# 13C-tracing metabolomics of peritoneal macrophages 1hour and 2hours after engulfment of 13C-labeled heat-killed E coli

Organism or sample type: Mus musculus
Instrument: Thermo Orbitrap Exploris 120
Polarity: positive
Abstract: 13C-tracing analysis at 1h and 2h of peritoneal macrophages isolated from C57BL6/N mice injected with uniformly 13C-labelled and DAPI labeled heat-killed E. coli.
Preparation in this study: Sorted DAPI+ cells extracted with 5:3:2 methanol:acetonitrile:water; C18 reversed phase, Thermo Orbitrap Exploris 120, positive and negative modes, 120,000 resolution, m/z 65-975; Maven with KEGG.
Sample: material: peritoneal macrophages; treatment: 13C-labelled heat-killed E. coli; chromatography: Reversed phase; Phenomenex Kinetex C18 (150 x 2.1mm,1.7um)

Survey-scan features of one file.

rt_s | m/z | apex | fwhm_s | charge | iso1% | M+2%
33 | 102.553 | 3.0e5 | 2 | - | - | -
33 | 94.547 | 2.3e5 | 2 | - | - | -
33 | 91.543 | 2.3e5 | 2 | - | - | -
33 | 152.036 | 2.2e5 | 2 | - | - | -
33 | 169.046 | 1.4e5 | 2 | - | - | -
33 | 79.520 | 1.1e5 | 2 | - | - | -
33 | 74.033 | 1.0e5 | 2 | - | - | -
33 | 100.033 | 1.0e5 | 2 | - | - | -
33 | 72.028 | 8.1e4 | 2 | - | - | -
33 | 250.960 | 6.5e4 | 2 | - | - | -
33 | 102.533 | 6.1e4 | 2 | - | - | -
33 | 103.051 | 5.8e4 | 2 | - | - | -
33 | 202.228 | 5.5e4 | 2 | - | - | -
33 | 96.553 | 5.2e4 | 2 | - | - | -
33 | 81.014 | 5.1e4 | 2 | - | - | -
33 | 159.149 | 5.1e4 | 2 | - | - | -
33 | 92.541 | 5.0e4 | 2 | - | - | -
33 | 167.013 | 1.3e6 | 2 | 1 | 5 | -
33 | 91.028 | 1.2e6 | 1 | - | - | -
33 | 71.029 | 9.3e5 | 2 | - | - | -
33 | 143.997 | 8.7e5 | 2 | 1 | 4 | -
33 | 88.023 | 5.2e5 | 2 | - | - | -
33 | 83.039 | 4.6e5 | 1 | - | - | -
33 | 95.044 | 4.2e5 | 2 | - | - | -
33 | 82.022 | 3.9e5 | 2 | - | - | -
33 | 92.523 | 3.8e5 | 2 | - | - | -
33 | 111.039 | 3.5e5 | 2 | - | - | -
33 | 97.992 | 2.0e5 | 2 | - | - | -
33 | 84.960 | 2.0e5 | 2 | - | - | -
33 | 99.034 | 1.9e5 | 2 | - | - | -
33 | 235.000 | 1.7e5 | 2 | - | - | -
33 | 239.967 | 1.6e5 | 2 | - | - | -
33 | 234.218 | 1.4e5 | 3 | - | - | -
33 | 257.977 | 1.3e5 | 2 | - | - | -
33 | 90.028 | 1.2e5 | 2 | - | - | -
33 | 204.207 | 1.1e5 | 4 | - | - | -
33 | 255.944 | 1.1e5 | 2 | - | - | -
33 | 185.023 | 1.0e5 | 2 | - | - | -
33 | 104.031 | 8.5e4 | 2 | - | - | -
33 | 141.051 | 8.5e4 | 2 | - | - | -
33 | 71.529 | 8.4e4 | 2 | - | - | -
33 | 139.018 | 8.3e4 | 2 | - | - | -
33 | 91.524 | 8.3e4 | 2 | - | - | -
33 | 244.947 | 8.0e4 | 2 | - | - | -
33 | 84.038 | 7.7e4 | 2 | - | - | -
33 | 70.514 | 7.2e4 | 2 | - | - | -
33 | 243.922 | 7.2e4 | 2 | - | - | -
33 | 111.043 | 7.0e4 | 1 | - | - | -
33 | 146.030 | 6.8e4 | 2 | - | - | -
33 | 260.924 | 6.3e4 | 2 | - | - | -
33 | 253.011 | 6.0e4 | 2 | - | - | -
33 | 266.938 | 6.0e4 | 2 | - | - | -
33 | 162.007 | 5.5e4 | 2 | - | - | -
33 | 214.918 | 5.3e4 | 1 | - | - | -
33 | 216.951 | 5.1e4 | 1 | - | - | -
33 | 74.032 | 2.8e5 | 2 | - | - | -
33 | 218.223 | 1.7e5 | 4 | - | - | -
33 | 100.025 | 9.7e4 | 2 | - | - | -
33 | 100.042 | 8.3e4 | 2 | - | - | -
33 | 232.928 | 8.3e4 | 2 | - | - | -
33 | 95.061 | 8.1e4 | 2 | - | - | -
33 | 225.911 | 7.5e4 | 2 | - | - | -
33 | 104.542 | 7.1e4 | 3 | - | - | -
33 | 273.955 | 6.0e4 | 1 | - | - | -
33 | 195.968 | 5.9e4 | 2 | - | - | -
33 | 265.903 | 5.5e4 | 2 | - | - | -
33 | 125.610 | 5.3e4 | 1 | - | - | -
34 | 133.134 | 2.9e5 | 2 | - | - | -
34 | 149.128 | 1.6e5 | 2 | - | - | -
34 | 117.139 | 8.5e4 | 2 | - | - | -
34 | 173.165 | 4.6e4 | 2 | - | - | -
34 | 131.129 | 2.9e5 | 2 | - | - | -
34 | 147.113 | 2.4e5 | 1 | - | - | -
34 | 146.165 | 1.2e5 | 3 | - | - | -
34 | 250.212 | 9.6e4 | 2 | - | - | -
34 | 134.069 | 8.6e4 | 1 | - | - | -
34 | 133.097 | 7.2e4 | 1 | - | - | -
34 | 282.905 | 5.5e4 | 1 | - | - | -
34 | 288.922 | 1.2e6 | 1 | 1 | 4 | -
34 | 220.935 | 8.8e5 | 1 | - | - | -
34 | 356.910 | 6.6e5 | 1 | - | - | -
34 | 272.944 | 4.5e5 | 1 | - | - | -
34 | 492.884 | 4.2e5 | 1 | - | - | -
34 | 560.872 | 3.3e5 | 1 | - | - | -
34 | 152.947 | 2.9e5 | 1 | - | - | -
34 | 340.932 | 2.4e5 | 1 | - | - | -
34 | 204.957 | 2.1e5 | 1 | - | - | -
34 | 253.910 | 1.9e5 | 1 | - | - | -
34 | 225.915 | 9.8e4 | 1 | - | - | -
34 | 306.894 | 9.4e4 | 2 | - | - | -
34 | 170.958 | 7.7e4 | 1 | - | - | -
34 | 274.942 | 6.7e4 | 1 | - | - | -
34 | 424.897 | 5.9e5 | 1 | - | - | -
34 | 628.859 | 2.8e5 | 1 | - | - | -
34 | 408.919 | 2.7e5 | 1 | - | - | -
34 | 696.847 | 2.4e5 | 1 | - | - | -
34 | 665.862 | 2.3e5 | 1 | - | - | -
34 | 764.835 | 2.1e5 | 1 | - | - | -
34 | 767.842 | 1.9e5 | 2 | - | - | -
34 | 476.907 | 1.9e5 | 1 | - | - | -
34 | 631.868 | 1.7e5 | 1 | - | - | -
34 | 832.822 | 1.6e5 | 1 | - | - | -
34 | 544.894 | 1.5e5 | 1 | - | - | -
34 | 612.882 | 1.4e5 | 1 | - | - | -
34 | 869.824 | 1.3e5 | 1 | - | - | -
34 | 304.894 | 1.2e5 | 1 | - | - | -
34 | 680.870 | 1.1e5 | 1 | - | - | -
34 | 900.810 | 9.9e4 | 1 | - | - | -
34 | 275.891 | 9.6e4 | 2 | - | - | -
34 | 349.892 | 8.8e4 | 1 | - | - | -
34 | 691.867 | 8.6e4 | 1 | - | - | -
34 | 748.857 | 8.2e4 | 2 | - | - | -
34 | 440.870 | 7.5e4 | 1 | - | - | -
34 | 361.890 | 5.9e4 | 1 | - | - | -
34 | 700.358 | 5.2e4 | 1 | - | - | -
35 | 733.849 | 2.2e5 | 1 | - | - | -
35 | 801.836 | 1.9e5 | 1 | - | - | -
35 | 365.194 | 1.1e5 | 2 | - | - | -
35 | 173.078 | 8.6e4 | 2 | - | - | -
35 | 759.854 | 8.4e4 | 1 | - | - | -
35 | 372.882 | 7.0e4 | 1 | - | - | -
35 | 737.359 | 1.4e6 | 1 | 1 | 19 | -
35 | 805.347 | 1.1e6 | 1 | 2 | 62 | -
35 | 839.340 | 1.1e6 | 1 | 2 | 160 | -
35 | 873.334 | 1.0e6 | 1 | - | - | -
35 | 948.807 | 9.8e5 | 1 | 1 | 27 | -
35 | 907.328 | 8.7e5 | 1 | 2 | 121 | -
35 | 601.384 | 6.1e5 | 1 | 2 | 58 | -
35 | 745.346 | 6.0e5 | 1 | 2 | 71 | -
35 | 847.327 | 5.5e5 | 1 | 2 | 65 | -
35 | 941.322 | 5.2e5 | 1 | - | - | -
35 | 189.160 | 4.5e5 | 3 | - | - | -
35 | 425.215 | 4.0e5 | 2 | 1 | 28 | -
35 | 81.874 | 3.6e5 | 1 | - | - | -
35 | 74.319 | 3.4e5 | 1 | - | - | -
35 | 699.855 | 2.4e5 | 1 | - | - | -
35 | 567.390 | 2.4e5 | 1 | - | - | -
35 | 89.428 | 2.0e5 | 1 | - | - | -
35 | 835.830 | 1.9e5 | 1 | - | - | -
35 | 66.765 | 1.5e5 | 1 | - | - | -
35 | 673.848 | 1.1e5 | 1 | - | - | -
35 | 216.207 | 1.1e5 | 2 | - | - | -
35 | 188.176 | 9.8e4 | 2 | - | - | -
35 | 191.077 | 7.1e4 | 1 | - | - | -
35 | 843.816 | 5.6e4 | 1 | - | - | -
35 | 472.902 | 5.3e4 | 1 | - | - | -
35 | 669.372 | 1.4e6 | 1 | 2 | 47 | -
35 | 854.813 | 1.3e6 | 1 | 1 | 16 | -
35 | 642.863 | 1.3e6 | 1 | 1 | 23 | -
35 | 635.378 | 1.1e6 | 1 | - | - | -
35 | 70.542 | 1.1e6 | 1 | - | - | -
35 | 174.938 | 1.1e6 | 1 | - | - | -
35 | 175.119 | 9.9e5 | 1 | - | - | -
35 | 608.869 | 8.9e5 | 1 | - | - | -
35 | 922.800 | 8.3e5 | 1 | 1 | 25 | -
35 | 752.832 | 7.4e5 | 1 | - | - | -
35 | 106.951 | 6.4e5 | 1 | - | - | -
35 | 711.352 | 6.3e5 | 1 | 2 | 85 | -
35 | 93.205 | 6.1e5 | 1 | - | - | -
35 | 820.819 | 5.9e5 | 1 | - | - | -
35 | 813.334 | 5.8e5 | 1 | 2 | 69 | -
35 | 881.321 | 5.7e5 | 1 | 2 | 53 | -
35 | 779.340 | 5.7e5 | 1 | 2 | 87 | -
35 | 677.359 | 5.1e5 | 1 | 2 | 66 | -
35 | 684.844 | 5.0e5 | 1 | - | - | -
35 | 888.806 | 4.9e5 | 1 | - | - | -
35 | 915.315 | 4.6e5 | 1 | 2 | 60 | -
35 | 949.308 | 4.1e5 | 1 | 2 | 64 | -
35 | 643.365 | 3.8e5 | 1 | 2 | 80 | -
35 | 100.759 | 3.2e5 | 1 | - | - | -
35 | 574.876 | 2.9e5 | 1 | - | - | -
35 | 956.794 | 2.8e5 | 1 | - | - | -
35 | 394.874 | 2.7e5 | 1 | - | - | -
35 | 197.101 | 2.3e5 | 1 | - | - | -
35 | 609.371 | 2.0e5 | 1 | - | - | -
35 | 598.838 | 1.8e5 | 1 | - | - | -
35 | 240.967 | 1.3e5 | 1 | - | - | -
35 | 75.207 | 1.1e5 | 1 | - | - | -
36 | 202.078 | 1.1e6 | 9 | - | - | -
36 | 218.186 | 4.5e5 | 2 | - | - | -
36 | 794.814 | 3.5e5 | 1 | - | - | -
36 | 802.801 | 3.4e5 | 1 | - | - | -
36 | 561.874 | 3.1e5 | 1 | - | - | -
36 | 258.899 | 3.0e5 | 1 | - | - | -
36 | 734.815 | 2.7e5 | 1 | - | - | -
36 | 122.925 | 1.6e5 | 1 | - | - | -
36 | 156.042 | 1.3e5 | 2 | - | - | -
36 | 185.115 | 1.1e5 | 2 | - | - | -
36 | 129.052 | 8.9e4 | 2 | - | - | -
36 | 300.905 | 1.3e6 | 1 | - | - | -
36 | 148.935 | 5.0e5 | 1 | - | - | -
36 | 232.202 | 2.2e5 | 1 | - | - | -
36 | 261.088 | 2.1e5 | 1 | - | - | -
36 | 186.912 | 9.8e4 | 1 | - | - | -
36 | 193.131 | 9.5e4 | 2 | - | - | -
36 | 96.922 | 1.1e6 | 1 | - | - | -
36 | 302.829 | 5.1e5 | 1 | - | - | -
36 | 244.871 | 5.0e5 | 1 | - | - | -
36 | 206.055 | 3.8e5 | 1 | - | - | -
36 | 98.919 | 3.7e5 | 1 | - | - | -
